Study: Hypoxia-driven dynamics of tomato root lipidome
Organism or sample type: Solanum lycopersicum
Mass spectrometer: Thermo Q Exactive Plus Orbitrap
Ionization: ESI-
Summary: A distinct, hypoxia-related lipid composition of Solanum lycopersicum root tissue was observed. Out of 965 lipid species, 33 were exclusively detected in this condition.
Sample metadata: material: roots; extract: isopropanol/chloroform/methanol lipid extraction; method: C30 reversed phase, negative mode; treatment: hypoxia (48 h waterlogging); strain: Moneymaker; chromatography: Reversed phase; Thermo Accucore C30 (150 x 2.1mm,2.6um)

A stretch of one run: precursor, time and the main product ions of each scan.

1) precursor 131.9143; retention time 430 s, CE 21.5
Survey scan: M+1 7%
strong (>30%): 115.919
medium (5-30%): 70.016 99.924
weak (<5%): 100.932

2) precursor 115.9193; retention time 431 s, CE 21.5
strong (>30%): 115.919
medium (5-30%): 99.924

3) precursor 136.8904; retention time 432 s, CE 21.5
strong (>30%): 136.890
medium (5-30%): 93.033 93.044

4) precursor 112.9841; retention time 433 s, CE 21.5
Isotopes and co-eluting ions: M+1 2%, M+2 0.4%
strong (>30%): 68.994
medium (5-30%): 112.984

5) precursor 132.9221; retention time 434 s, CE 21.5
strong (>30%): 115.919
medium (5-30%): 100.932 132.922
weak (<5%): 71.016 116.919

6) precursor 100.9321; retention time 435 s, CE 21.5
strong (>30%): 100.932
weak (<5%): 73.056

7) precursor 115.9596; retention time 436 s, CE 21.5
strong (>30%): 99.924
medium (5-30%): 115.960

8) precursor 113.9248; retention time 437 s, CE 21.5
strong (>30%): 113.925
medium (5-30%): 68.994 69.998 70.906 97.930

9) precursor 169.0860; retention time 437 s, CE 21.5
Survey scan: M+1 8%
strong (>30%): 125.096 169.086
medium (5-30%): 57.345 61.267 68.623 71.189 71.191 71.195 71.199 91.338 125.059 127.383

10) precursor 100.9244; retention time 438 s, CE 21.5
strong (>30%): 100.924
medium (5-30%): 70.890

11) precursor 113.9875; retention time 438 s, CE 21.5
strong (>30%): 68.994 69.998 97.930
medium (5-30%): 113.988

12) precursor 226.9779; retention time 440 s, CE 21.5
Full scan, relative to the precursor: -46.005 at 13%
strong (>30%): 112.984
medium (5-30%): 68.994
weak (<5%): 166.903 200.166 209.120

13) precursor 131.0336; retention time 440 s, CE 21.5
strong (>30%): 68.991 113.925
medium (5-30%): 87.044 99.924
weak (<5%): 98.938 106.980 108.011

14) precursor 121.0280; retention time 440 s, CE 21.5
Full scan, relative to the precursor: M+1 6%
strong (>30%): 121.028
medium (5-30%): 70.021 70.025

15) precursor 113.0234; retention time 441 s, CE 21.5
strong (>30%): 68.994

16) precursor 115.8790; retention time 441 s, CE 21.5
strong (>30%): 99.924

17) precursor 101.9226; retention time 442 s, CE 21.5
strong (>30%): 99.924 101.923

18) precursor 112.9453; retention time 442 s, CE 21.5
strong (>30%): 68.994

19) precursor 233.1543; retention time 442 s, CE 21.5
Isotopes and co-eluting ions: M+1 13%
strong (>30%): 233.154
medium (5-30%): 70.816
weak (<5%): 70.820 83.048 104.899

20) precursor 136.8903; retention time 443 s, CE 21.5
strong (>30%): 69.098 136.890
medium (5-30%): 93.033 93.044

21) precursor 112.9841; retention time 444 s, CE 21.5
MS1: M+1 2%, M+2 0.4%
strong (>30%): 68.994
medium (5-30%): 112.984
weak (<5%): 69.326

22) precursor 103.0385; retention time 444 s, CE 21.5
strong (>30%): 57.033 100.925 103.039
medium (5-30%): 58.909 89.099 99.924

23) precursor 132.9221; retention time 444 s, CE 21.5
strong (>30%): 115.919
medium (5-30%): 100.932 132.922
weak (<5%): 71.016 116.920

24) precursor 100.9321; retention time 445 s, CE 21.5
strong (>30%): 100.932
weak (<5%): 71.014 71.019 83.930

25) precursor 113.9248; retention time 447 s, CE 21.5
strong (>30%): 113.925
medium (5-30%): 68.994 69.998 70.886 97.930

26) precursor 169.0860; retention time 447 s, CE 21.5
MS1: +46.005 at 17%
strong (>30%): 125.096 169.086
medium (5-30%): 52.977 125.060 125.896

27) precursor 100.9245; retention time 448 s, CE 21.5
strong (>30%): 99.924 100.925 100.932
weak (<5%): 100.898

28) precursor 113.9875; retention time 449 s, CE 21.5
strong (>30%): 68.994 69.998 97.930
medium (5-30%): 113.987

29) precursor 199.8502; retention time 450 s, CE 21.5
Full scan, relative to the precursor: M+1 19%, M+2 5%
strong (>30%): 199.850
medium (5-30%): 68.992
weak (<5%): 99.924 100.917 102.137 156.893 162.091

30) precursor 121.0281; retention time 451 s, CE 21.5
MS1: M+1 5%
strong (>30%): 121.028
medium (5-30%): 70.022
weak (<5%): 72.945 94.028

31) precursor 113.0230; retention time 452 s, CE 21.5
strong (>30%): 68.994

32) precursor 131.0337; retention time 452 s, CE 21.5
strong (>30%): 99.924 113.925
medium (5-30%): 56.974 85.064 87.043 98.938 113.843 131.033

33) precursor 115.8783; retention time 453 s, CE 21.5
strong (>30%): 99.924
medium (5-30%): 70.651 115.879

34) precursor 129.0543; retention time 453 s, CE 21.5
strong (>30%): 85.028 99.924 104.008 129.054

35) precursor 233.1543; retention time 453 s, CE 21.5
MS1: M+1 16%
strong (>30%): 233.154
weak (<5%): 55.033 55.060 74.022 83.049 175.091 201.939

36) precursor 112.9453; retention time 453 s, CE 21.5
strong (>30%): 68.994

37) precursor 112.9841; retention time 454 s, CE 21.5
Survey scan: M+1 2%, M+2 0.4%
strong (>30%): 68.994
medium (5-30%): 112.984

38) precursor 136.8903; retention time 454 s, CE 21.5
strong (>30%): 136.890
medium (5-30%): 93.033
weak (<5%): 78.990 93.044 115.974

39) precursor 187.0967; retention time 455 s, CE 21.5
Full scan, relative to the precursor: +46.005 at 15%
strong (>30%): 125.096 187.097
medium (5-30%): 97.930 98.938 99.924 113.925 142.897 143.898 158.892 159.893

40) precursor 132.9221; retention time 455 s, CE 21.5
strong (>30%): 115.919
medium (5-30%): 100.932 132.922
weak (<5%): 116.919

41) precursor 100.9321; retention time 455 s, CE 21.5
strong (>30%): 100.932
weak (<5%): 71.014 71.018

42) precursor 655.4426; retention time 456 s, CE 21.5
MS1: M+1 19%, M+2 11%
strong (>30%): 655.447
medium (5-30%): 114.915 263.760 341.064 485.348 499.364 536.608

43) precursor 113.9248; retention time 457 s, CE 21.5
strong (>30%): 68.994 69.998 113.925
medium (5-30%): 70.885 97.930
weak (<5%): 70.889 106.978

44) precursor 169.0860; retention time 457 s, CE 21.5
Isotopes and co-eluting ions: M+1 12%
strong (>30%): 125.096 169.085
medium (5-30%): 71.049 125.059

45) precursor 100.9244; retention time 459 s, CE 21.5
strong (>30%): 100.924
medium (5-30%): 70.889

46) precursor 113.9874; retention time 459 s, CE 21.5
strong (>30%): 68.994 69.998
medium (5-30%): 97.930 113.987

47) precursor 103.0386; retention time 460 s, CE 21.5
strong (>30%): 57.033 100.925 103.038
medium (5-30%): 99.925

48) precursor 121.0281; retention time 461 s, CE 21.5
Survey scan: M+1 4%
strong (>30%): 121.028
medium (5-30%): 70.019 70.024
weak (<5%): 58.910

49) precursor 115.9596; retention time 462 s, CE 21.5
strong (>30%): 99.924
medium (5-30%): 115.962

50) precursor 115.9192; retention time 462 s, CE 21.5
strong (>30%): 115.919
medium (5-30%): 99.924

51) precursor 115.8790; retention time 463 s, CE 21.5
strong (>30%): 99.924
medium (5-30%): 70.925 115.881

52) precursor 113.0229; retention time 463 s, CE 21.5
strong (>30%): 68.994

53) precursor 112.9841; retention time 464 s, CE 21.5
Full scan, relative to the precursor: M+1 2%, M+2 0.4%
strong (>30%): 68.994
medium (5-30%): 112.984

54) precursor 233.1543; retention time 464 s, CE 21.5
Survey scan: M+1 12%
strong (>30%): 233.154
weak (<5%): 70.017 75.924 83.049 121.055 231.087

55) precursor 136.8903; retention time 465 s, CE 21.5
strong (>30%): 136.890
medium (5-30%): 93.033
weak (<5%): 93.044 105.101

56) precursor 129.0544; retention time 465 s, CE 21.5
strong (>30%): 50.031 85.028 91.020 99.924

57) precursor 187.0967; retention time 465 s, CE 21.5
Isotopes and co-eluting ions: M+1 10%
strong (>30%): 125.096 187.097
medium (5-30%): 97.930 98.937 99.924 113.925 115.919 142.897 143.898 158.892 159.893
weak (<5%): 55.049 106.864

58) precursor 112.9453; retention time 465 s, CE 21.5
strong (>30%): 68.994

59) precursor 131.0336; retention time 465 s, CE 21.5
strong (>30%): 99.924 113.925
medium (5-30%): 82.889 85.064 87.043 131.034

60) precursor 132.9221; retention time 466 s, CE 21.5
strong (>30%): 115.919
medium (5-30%): 100.932 132.922
weak (<5%): 116.919

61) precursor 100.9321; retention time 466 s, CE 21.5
strong (>30%): 100.932
weak (<5%): 71.014 71.018

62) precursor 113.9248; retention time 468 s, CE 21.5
strong (>30%): 68.994 69.998 113.925
medium (5-30%): 70.884 70.888 97.930
weak (<5%): 71.963 77.958

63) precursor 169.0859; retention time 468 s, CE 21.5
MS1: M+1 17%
strong (>30%): 125.096 169.086
medium (5-30%): 52.542 69.695 71.049 71.189 71.195 71.198 76.392 76.704 98.242 124.645 130.577 137.625

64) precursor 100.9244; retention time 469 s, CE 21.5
strong (>30%): 100.924
weak (<5%): 70.887 70.892 84.083

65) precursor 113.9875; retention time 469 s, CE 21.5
strong (>30%): 68.994 69.998
medium (5-30%): 97.930 113.987

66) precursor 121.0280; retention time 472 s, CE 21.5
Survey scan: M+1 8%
strong (>30%): 121.028
medium (5-30%): 70.779
weak (<5%): 67.479 70.775 101.780 108.120

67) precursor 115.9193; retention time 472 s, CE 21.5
strong (>30%): 115.919
medium (5-30%): 99.924

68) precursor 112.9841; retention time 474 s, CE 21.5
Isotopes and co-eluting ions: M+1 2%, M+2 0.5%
strong (>30%): 68.994
medium (5-30%): 112.984

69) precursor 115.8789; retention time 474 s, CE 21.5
strong (>30%): 99.924
medium (5-30%): 115.882

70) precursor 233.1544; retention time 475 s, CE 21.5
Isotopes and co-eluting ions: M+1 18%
strong (>30%): 233.154
weak (<5%): 65.966 98.859

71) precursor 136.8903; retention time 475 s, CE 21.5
strong (>30%): 136.890
weak (<5%): 63.042 93.033 93.044

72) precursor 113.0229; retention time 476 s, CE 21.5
strong (>30%): 68.994

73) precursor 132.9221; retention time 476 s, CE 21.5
strong (>30%): 115.919
medium (5-30%): 100.932 132.922
weak (<5%): 116.920

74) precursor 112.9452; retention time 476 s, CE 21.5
strong (>30%): 68.994

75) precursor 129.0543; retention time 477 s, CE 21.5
strong (>30%): 97.266 99.924
medium (5-30%): 80.526 85.028 112.459

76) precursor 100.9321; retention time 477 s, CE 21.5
strong (>30%): 100.932
weak (<5%): 70.368

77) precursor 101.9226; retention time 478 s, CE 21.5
strong (>30%): 99.924 101.923

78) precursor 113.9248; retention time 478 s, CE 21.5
strong (>30%): 68.994 69.998 113.925
medium (5-30%): 70.885 97.930

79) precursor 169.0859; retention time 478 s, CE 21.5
strong (>30%): 125.096
medium (5-30%): 71.049 79.101 106.910 129.956 169.086

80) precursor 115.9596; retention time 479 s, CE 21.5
strong (>30%): 99.924
medium (5-30%): 115.959

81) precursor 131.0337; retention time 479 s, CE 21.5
strong (>30%): 99.924 113.925
medium (5-30%): 85.064 87.044 131.033

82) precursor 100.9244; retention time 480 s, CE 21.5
strong (>30%): 99.924 100.924 100.932
weak (<5%): 100.898 100.962

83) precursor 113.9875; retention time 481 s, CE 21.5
strong (>30%): 68.994 69.998
medium (5-30%): 97.930 113.987

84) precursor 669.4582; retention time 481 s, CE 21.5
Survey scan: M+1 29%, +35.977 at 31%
strong (>30%): 669.458
medium (5-30%): 125.095 187.096 431.227 499.365
weak (<5%): 113.044 205.991 371.761

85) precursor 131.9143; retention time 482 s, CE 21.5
strong (>30%): 115.919
medium (5-30%): 99.924 100.932

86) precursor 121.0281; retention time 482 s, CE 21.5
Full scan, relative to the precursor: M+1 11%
strong (>30%): 121.028
medium (5-30%): 70.020
weak (<5%): 70.024 94.028 112.845

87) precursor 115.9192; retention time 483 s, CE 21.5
strong (>30%): 115.919
medium (5-30%): 99.924

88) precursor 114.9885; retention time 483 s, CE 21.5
strong (>30%): 99.924
medium (5-30%): 68.994 97.930
weak (<5%): 53.038 55.964 69.896

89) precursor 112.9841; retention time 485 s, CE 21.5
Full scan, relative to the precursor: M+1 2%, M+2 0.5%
strong (>30%): 68.994
medium (5-30%): 112.984
weak (<5%): 70.573

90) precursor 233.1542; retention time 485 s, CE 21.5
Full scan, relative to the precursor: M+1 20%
strong (>30%): 233.154
weak (<5%): 58.908 83.048 87.007 164.963 223.062

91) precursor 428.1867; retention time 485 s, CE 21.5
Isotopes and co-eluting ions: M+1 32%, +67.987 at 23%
strong (>30%): 99.924 115.919 144.922 383.189
medium (5-30%): 80.059 87.072 100.932 247.239
